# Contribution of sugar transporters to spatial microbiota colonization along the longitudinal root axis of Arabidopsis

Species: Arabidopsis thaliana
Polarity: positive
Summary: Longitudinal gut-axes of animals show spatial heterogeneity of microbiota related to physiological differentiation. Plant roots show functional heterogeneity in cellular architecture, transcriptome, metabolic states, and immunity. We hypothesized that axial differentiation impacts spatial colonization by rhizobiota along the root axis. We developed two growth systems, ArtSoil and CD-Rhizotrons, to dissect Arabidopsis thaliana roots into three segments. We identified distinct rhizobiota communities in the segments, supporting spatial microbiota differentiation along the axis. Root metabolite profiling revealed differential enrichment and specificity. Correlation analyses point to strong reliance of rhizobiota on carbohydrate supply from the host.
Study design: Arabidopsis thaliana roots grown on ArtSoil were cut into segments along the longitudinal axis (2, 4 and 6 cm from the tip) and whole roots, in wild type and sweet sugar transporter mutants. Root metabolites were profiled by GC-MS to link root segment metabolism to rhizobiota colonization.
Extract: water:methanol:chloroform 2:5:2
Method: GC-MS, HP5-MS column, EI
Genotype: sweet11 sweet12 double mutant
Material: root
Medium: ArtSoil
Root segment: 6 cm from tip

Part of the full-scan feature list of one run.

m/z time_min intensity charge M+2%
257.1 13.69 3.5e3 - -
299.0 13.69 2.7e3 1 -
188.1 13.70 2.8e3 - -
258.0 13.70 1.3e3 - -
172.0 13.70 1.2e3 - -
174.0 13.73 1.5e3 - -
146.1 13.74 2.3e3 - -
276.0 13.74 1.3e3 - -
205.0 13.75 1.9e3 - -
204.0 13.75 1.6e3 - -
333.0 13.75 1.5e3 1 18
292.1 13.75 7.5e3 1 16
305.1 13.75 2.1e3 1 -
307.1 13.75 1.7e3 1 21
146.1 13.76 2.1e3 - -
204.0 13.79 1.6e3 - -
66.0 13.82 5.0e3 - -
103.0 13.82 5.3e3 - -
107.0 13.82 5.3e3 1 -
119.0 13.82 4.9e3 - -
63.0 13.82 1.4e3 - -
95.0 13.82 1.2e3 - -
65.0 13.82 6.8e3 - -
94.0 13.82 6.7e3 - -
92.0 13.82 3.2e3 - -
336.1 13.84 1.2e3 1 -
334.2 13.84 7.4e3 - -
244.1 13.84 4.9e3 - -
335.1 13.84 2.9e3 - -
258.1 13.84 2.7e3 - -
172.0 13.84 1.9e3 - -
245.1 13.84 1.5e3 - -
128.0 13.85 5.0e3 - -
218.0 13.85 1.5e3 - -
276.0 13.85 1.2e3 - -
146.0 13.85 1.9e3 - -
392.1 13.85 1.5e3 1 20
204.1 13.87 5.5e3 1 13
355.0 13.88 2.6e3 1 -
155.0 13.88 2.5e3 - -
156.0 13.88 1.7e3 - -
429.1 13.89 4.2e3 1 29
221.1 13.89 3.4e3 - -
340.9 13.89 1.9e3 - -
224.1 13.91 1.5e3 - -
118.0 13.91 3.0e3 - -
209.0 13.91 1.5e3 - -
299.0 13.93 1.7e3 1 -
357.0 13.93 1.2e3 - -
199.0 13.95 1.3e3 - -
193.0 13.96 1.9e3 - -
142.0 13.97 2.8e3 - -
174.1 13.97 2.0e3 - -
191.1 13.97 7.1e3 1 -
157.1 13.99 3.2e3 - -
256.1 13.99 1.9e3 - -
171.0 13.99 1.4e3 - -
72.0 14.00 2.9e3 - -
143.0 14.00 3.1e3 - -
259.0 14.00 2.0e3 1 -
292.1 14.00 1.9e3 - -
245.0 14.00 1.4e3 - -
134.9 14.00 1.4e3 - -
129.0 14.01 5.9e3 - -
231.0 14.01 4.6e3 1 20
333.1 14.01 3.1e3 1 23
285.0 14.01 2.7e3 1 -
185.0 14.01 2.5e3 - -
229.0 14.01 2.5e3 - -
303.1 14.01 2.4e3 1 -
189.0 14.01 2.0e3 - -
184.0 14.01 1.9e3 - -
190.0 14.01 1.5e3 - -
141.0 14.01 1.4e3 - -
163.0 14.01 1.3e3 - -
113.0 14.01 1.2e3 - -
305.1 14.01 7.4e3 1 24
183.0 14.01 7.2e3 - -
257.0 14.01 6.7e3 - -
133.0 14.01 6.7e3 - -
67.0 14.01 3.1e3 - -
115.0 14.01 2.6e3 - -
319.1 14.01 2.3e3 1 29
258.0 14.01 2.2e3 - -
301.0 14.01 2.0e3 1 -
215.0 14.01 1.8e3 - -
150.0 14.01 1.6e3 - -
222.0 14.01 1.5e3 - -
99.0 14.01 1.4e3 - -
111.0 14.01 1.3e3 - -
223.0 14.01 1.2e3 - -
465.2 14.01 8.2e3 1 24
221.0 14.01 5.2e3 - -
119.0 14.01 1.4e3 - -
331.0 14.01 1.2e3 - -
242.2 14.07 2.5e3 - -
110.0 14.07 1.3e3 - -
160.1 14.08 4.9e3 1 10
116.0 14.08 1.9e3 - -
132.0 14.08 7.7e3 - -
129.0 14.08 7.5e3 - -
95.0 14.08 1.6e3 - -
346.2 14.08 1.5e3 - -
257.1 14.08 1.4e3 - -
300.1 14.08 1.2e3 - -
98.0 14.08 1.2e3 - -
145.0 14.09 4.7e3 - -
201.1 14.09 2.1e3 - -
241.1 14.09 1.2e3 - -
204.0 14.09 2.0e3 - -
218.1 14.09 3.4e3 - -
191.0 14.09 3.3e3 - -
331.0 14.09 1.2e3 - -
192.0 14.10 1.6e3 - -
111.0 14.10 1.5e3 - -
189.0 14.11 2.0e3 - -
195.0 14.11 1.4e3 - -
165.0 14.11 1.3e3 - -
194.1 14.11 4.3e3 - -
179.0 14.11 3.4e3 - -
119.0 14.11 3.3e3 - -
178.0 14.11 2.2e3 - -
180.0 14.11 1.2e3 - -
193.0 14.11 2.2e3 - -
91.0 14.11 2.1e3 - -
128.0 14.11 1.2e3 - -
231.0 14.11 1.4e3 - -
305.1 14.11 1.4e3 - -
254.1 14.12 2.7e3 - -
292.1 14.12 4.8e3 1 17
333.1 14.12 4.7e3 1 18
219.0 14.12 2.1e3 - -
99.0 14.18 1.4e3 - -
113.0 14.18 1.4e3 - -
85.0 14.19 2.2e3 - -
71.1 14.19 2.2e3 - -
174.0 14.20 3.6e3 - -
316.0 14.20 1.9e3 - -
379.1 14.26 1.3e3 - -
218.0 14.28 3.0e3 - -
188.0 14.28 2.2e3 - -
99.0 14.28 1.6e3 - -
118.0 14.28 1.6e3 - -
90.0 14.28 1.4e3 - -
117.0 14.28 8.5e3 - -
231.1 14.28 8.5e3 - -
89.0 14.28 8.1e3 - -
130.0 14.28 4.8e3 - -
189.0 14.28 4.7e3 - -
72.1 14.28 3.5e3 - -
264.1 14.28 3.1e3 - -
258.0 14.28 2.5e3 - -
244.1 14.28 2.3e3 - -
119.0 14.28 2.2e3 - -
230.0 14.28 2.2e3 - -
113.0 14.28 1.9e3 - -
190.0 14.28 1.9e3 - -
145.0 14.28 1.8e3 - -
135.0 14.28 1.8e3 - -
228.0 14.28 1.8e3 - -
233.0 14.28 1.6e3 - -
102.0 14.28 1.6e3 - -
203.0 14.28 1.6e3 - -
332.0 14.28 1.5e3 - -
216.0 14.28 1.5e3 - -
256.0 14.28 1.4e3 - -
144.0 14.28 1.3e3 - -
304.0 14.28 1.3e3 - -
103.0 14.29 7.8e3 1 21
143.0 14.29 6.0e3 - -
247.1 14.29 5.3e3 - -
101.0 14.29 4.9e3 - -
116.0 14.29 4.4e3 - -
176.0 14.29 4.1e3 - -
146.1 14.29 4.1e3 - -
156.1 14.29 3.3e3 - -
205.1 14.29 3.1e3 - -
232.0 14.29 3.1e3 - -
257.0 14.29 3.1e3 - -
214.0 14.29 2.8e3 - -
163.0 14.29 2.5e3 1 -
288.1 14.29 2.1e3 - -
115.0 14.29 2.0e3 - -
215.0 14.29 1.7e3 - -
406.1 14.29 1.6e3 - -
248.0 14.29 1.6e3 - -
422.1 14.29 1.6e3 1 -
200.0 14.29 1.5e3 - -
229.0 14.29 1.5e3 - -
234.0 14.29 1.3e3 - -
150.0 14.29 1.2e3 - -
192.0 14.29 1.2e3 - -
191.0 14.29 4.1e3 - -
204.0 14.29 3.4e3 - -
172.1 14.29 3.4e3 - -
84.0 14.29 1.7e3 - -
91.0 14.29 1.6e3 - -
272.0 14.29 1.5e3 - -
83.0 14.29 1.5e3 - -
217.1 14.30 6.2e3 - -
211.0 14.33 3.3e3 1 -
227.0 14.33 1.6e3 - -
271.0 14.34 1.5e3 - -
335.1 14.35 4.2e3 1 -
243.0 14.35 2.7e3 - -
347.1 14.35 1.4e3 1 -
317.1 14.35 1.2e3 - -
279.1 14.36 2.7e3 1 -
192.0 14.36 1.4e3 - -
281.0 14.39 5.6e3 - -
295.1 14.39 5.2e3 1 24
282.0 14.39 2.2e3 - -
341.0 14.39 1.3e3 1 -
355.0 14.39 1.3e3 - -
266.9 14.39 1.2e3 - -
369.1 14.39 2.5e3 1 20
242.0 14.39 2.3e3 - -
219.0 14.39 2.1e3 - -
175.0 14.39 1.7e3 - -
345.1 14.39 1.2e3 - -
249.1 14.42 1.3e3 1 -
405.0 14.43 1.4e3 - -
155.0 14.44 1.9e3 - -
327.0 14.44 1.5e3 - -
128.0 14.44 1.5e3 - -
130.0 14.44 6.2e3 - -
227.1 14.44 3.2e3 - -
84.0 14.44 2.6e3 - -
156.0 14.44 2.1e3 - -
188.0 14.44 2.0e3 - -
202.1 14.44 1.9e3 - -
203.0 14.44 1.4e3 - -
241.0 14.46 1.3e3 - -
361.1 14.47 2.0e3 - -
204.1 14.47 3.1e3 - -
179.0 14.48 3.4e3 - -
110.0 14.48 2.2e3 - -
99.0 14.48 1.6e3 - -
85.1 14.48 3.6e3 - -
113.0 14.48 1.7e3 - -
71.1 14.48 4.0e3 - -
175.9 14.49 1.2e3 - -
258.0 14.50 1.2e3 - -
245.1 14.50 4.5e3 - -
246.0 14.50 2.5e3 - -
89.0 14.50 2.3e3 - -
172.0 14.50 1.2e3 - -
231.0 14.51 2.3e3 - -
277.1 14.53 1.6e3 - -
307.1 14.53 6.3e3 1 15
335.1 14.54 2.4e3 - -
306.1 14.58 2.1e3 - -
292.1 14.58 9.3e3 - -
294.0 14.58 1.4e3 - -
177.0 14.58 1.2e3 - -
129.0 14.59 8.7e3 - -
220.1 14.59 7.1e3 - -
305.1 14.59 7.0e3 - -
365.1 14.59 3.6e3 1 18
293.1 14.59 3.3e3 - -
221.1 14.59 3.0e3 - -
435.2 14.59 2.5e3 1 17
345.0 14.59 2.0e3 - -
301.1 14.59 1.7e3 - -
361.0 14.59 1.7e3 1 -
104.0 14.59 1.6e3 - -
113.0 14.59 1.6e3 - -
247.1 14.59 8.6e3 1 11
157.0 14.59 8.6e3 - -
319.1 14.59 7.5e3 1 20
117.0 14.59 7.3e3 - -
191.0 14.59 5.5e3 1 -
307.1 14.59 5.1e3 1 -
229.1 14.59 4.8e3 - -
89.0 14.59 3.0e3 - -
215.0 14.59 2.9e3 - -
231.0 14.59 2.8e3 - -
230.1 14.59 2.4e3 - -
169.0 14.59 1.8e3 - -
271.0 14.59 1.8e3 - -
233.0 14.59 1.7e3 1 -
118.0 14.59 1.5e3 - -
162.9 14.59 1.4e3 - -
197.0 14.59 1.4e3 - -
156.0 14.59 1.3e3 - -
375.0 14.59 1.3e3 - -
299.1 14.59 1.2e3 - -
406.1 14.59 1.2e3 1 -
130.0 14.59 9.1e3 - -
204.1 14.59 7.2e3 - -
159.0 14.59 5.1e3 - -
143.0 14.59 4.7e3 - -
115.0 14.59 4.0e3 - -
318.1 14.59 3.2e3 - -
335.1 14.59 2.7e3 1 -
175.0 14.59 2.6e3 - -
70.0 14.59 2.5e3 - -
135.0 14.59 1.9e3 - -
85.0 14.59 1.9e3 - -
155.0 14.59 1.8e3 - -
119.0 14.59 1.8e3 - -
199.0 14.59 1.6e3 - -
174.1 14.60 8.3e3 - -
258.1 14.60 7.8e3 - -
172.0 14.60 7.7e3 - -
190.1 14.60 7.4e3 - -
72.0 14.60 7.0e3 - -
317.1 14.60 6.9e3 - -
202.0 14.60 6.1e3 - -
132.0 14.60 5.7e3 - -
116.0 14.60 5.5e3 - -
101.0 14.60 5.4e3 - -
102.0 14.60 4.7e3 - -
259.1 14.60 4.4e3 - -
246.1 14.60 4.3e3 - -
158.0 14.60 3.7e3 - -
242.0 14.60 3.6e3 - -
203.0 14.60 3.4e3 - -
86.0 14.60 3.2e3 - -
260.0 14.60 3.1e3 - -
186.0 14.60 2.9e3 - -
288.1 14.60 2.8e3 - -
329.0 14.60 2.7e3 - -
315.1 14.60 2.6e3 - -
84.0 14.60 2.5e3 - -
302.1 14.60 2.3e3 - -
200.0 14.60 2.1e3 - -
257.0 14.60 2.0e3 - -
141.0 14.60 2.0e3 - -
159.9 14.60 1.8e3 - -
314.0 14.60 1.8e3 - -
216.1 14.60 1.8e3 - -
142.0 14.60 1.7e3 - -
285.0 14.60 1.7e3 - -
114.0 14.60 1.5e3 - -
227.9 14.60 1.4e3 - -
144.0 14.60 1.3e3 - -
213.0 14.60 1.3e3 - -
214.0 14.60 1.2e3 - -
99.0 14.60 6.2e3 - -
303.1 14.60 2.2e3 1 -
198.0 14.60 1.4e3 - -
264.0 14.62 1.2e3 - -
504.2 14.64 1.6e3 1 24
404.1 14.64 1.5e3 - -
405.1 14.64 1.2e3 1 -
403.1 14.64 3.0e3 - -
503.2 14.64 2.6e3 - -
299.2 14.65 1.7e3 - -
160.0 14.65 1.4e3 - -
236.0 14.68 2.1e3 - -
257.0 14.69 1.2e3 - -
287.0 14.69 1.2e3 - -
169.0 14.69 2.3e3 - -
295.1 14.70 5.4e3 1 15
178.0 14.70 1.7e3 - -
271.0 14.70 1.3e3 - -
377.1 14.70 2.5e3 - -
290.1 14.70 1.5e3 - -
188.0 14.73 2.9e3 - -
132.0 14.74 3.7e3 - -
111.0 14.74 1.3e3 - -
107.0 14.74 1.2e3 - -
114.0 14.75 6.3e3 - -
202.1 14.75 5.3e3 - -
366.2 14.75 4.8e3 1 -
222.0 14.75 3.6e3 - -
82.0 14.75 3.0e3 - -
228.0 14.75 2.6e3 - -
259.1 14.75 2.5e3 - -
151.0 14.75 2.3e3 - -
87.0 14.75 2.3e3 - -
303.1 14.75 2.0e3 - -
178.0 14.75 2.0e3 - -
432.2 14.75 1.9e3 - -
61.0 14.75 1.8e3 - -
223.0 14.75 1.7e3 - -
152.0 14.75 1.7e3 - -
170.0 14.75 1.7e3 - -
168.0 14.75 1.6e3 - -
185.0 14.75 1.6e3 - -
360.1 14.75 1.4e3 - -
196.0 14.75 1.4e3 - -
328.1 14.75 1.2e3 - -
244.1 14.75 9.1e3 - -
203.1 14.75 8.7e3 - -
269.1 14.75 7.4e3 - -
376.1 14.75 6.8e3 1 19
173.0 14.75 6.3e3 - -
145.0 14.75 6.2e3 - -
275.1 14.75 6.0e3 - -
186.0 14.75 5.5e3 - -
215.1 14.75 5.3e3 - -
243.1 14.75 5.1e3 - -
128.1 14.75 4.8e3 - -
116.0 14.75 4.8e3 - -
245.0 14.75 4.6e3 - -
302.1 14.75 4.5e3 - -
279.1 14.75 3.9e3 1 -
333.1 14.75 3.5e3 - -
